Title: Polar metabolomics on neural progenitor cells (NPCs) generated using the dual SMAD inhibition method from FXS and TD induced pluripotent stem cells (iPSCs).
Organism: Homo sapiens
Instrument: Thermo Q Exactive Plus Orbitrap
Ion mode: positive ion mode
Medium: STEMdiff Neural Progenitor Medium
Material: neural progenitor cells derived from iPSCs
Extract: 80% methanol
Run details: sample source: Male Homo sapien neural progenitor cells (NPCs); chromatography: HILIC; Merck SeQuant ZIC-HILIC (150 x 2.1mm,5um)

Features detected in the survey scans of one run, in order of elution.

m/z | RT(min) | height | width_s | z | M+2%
487.213 | 12.33 | 9.3e4 | 23 | - | -
280.984 | 12.33 | 8.4e4 | 82 | - | -
222.920 | 12.33 | 7.6e4 | 53 | - | -
176.143 | 12.33 | 6.0e4 | 150 | - | -
96.958 | 12.33 | 4.1e4 | 16 | - | -
88.096 | 12.33 | 3.6e4 | 12 | - | -
138.068 | 12.35 | 1.9e5 | 20 | - | -
347.142 | 12.35 | 8.1e4 | 17 | - | -
186.944 | 12.35 | 7.8e4 | 40 | - | -
301.932 | 12.35 | 3.7e4 | 13 | - | -
186.124 | 12.37 | 6.4e4 | 23 | - | -
436.342 | 12.37 | 5.4e4 | 43 | - | -
169.086 | 12.37 | 4.3e4 | 42 | - | -
137.078 | 12.40 | 7.8e4 | 26 | - | -
150.103 | 12.40 | 4.9e4 | 14 | - | -
167.118 | 12.40 | 4.3e4 | 40 | - | -
137.075 | 12.42 | 1.9e5 | 13 | - | -
205.004 | 12.42 | 7.9e4 | 95 | - | -
150.091 | 12.42 | 5.3e4 | 131 | - | -
255.232 | 12.42 | 3.5e4 | 10 | - | -
252.163 | 12.45 | 3.6e5 | 23 | 1 | -
233.149 | 12.45 | 2.4e5 | 23 | - | -
137.076 | 12.45 | 2.1e5 | 24 | - | -
94.066 | 12.45 | 1.4e5 | 34 | - | -
198.001 | 12.45 | 5.4e4 | 60 | - | -
188.129 | 12.45 | 5.3e4 | 95 | - | -
215.139 | 12.45 | 5.2e4 | 16 | - | -
171.157 | 12.45 | 5.2e4 | 16 | - | -
216.123 | 12.45 | 4.9e4 | 43 | - | -
160.181 | 12.45 | 3.4e4 | 14 | - | -
289.041 | 12.47 | 5.4e4 | 6 | - | -
207.138 | 12.47 | 5.3e4 | 20 | - | -
111.044 | 12.47 | 5.2e4 | 23 | - | -
251.185 | 12.47 | 5.1e4 | 45 | - | -
223.154 | 12.47 | 4.3e4 | 42 | - | -
197.128 | 12.49 | 5.3e4 | 16 | - | -
362.211 | 12.49 | 5.3e4 | 11 | - | -
153.066 | 12.49 | 5.2e4 | 27 | - | -
241.179 | 12.49 | 5.0e4 | 44 | - | -
377.229 | 12.49 | 4.8e4 | 16 | - | -
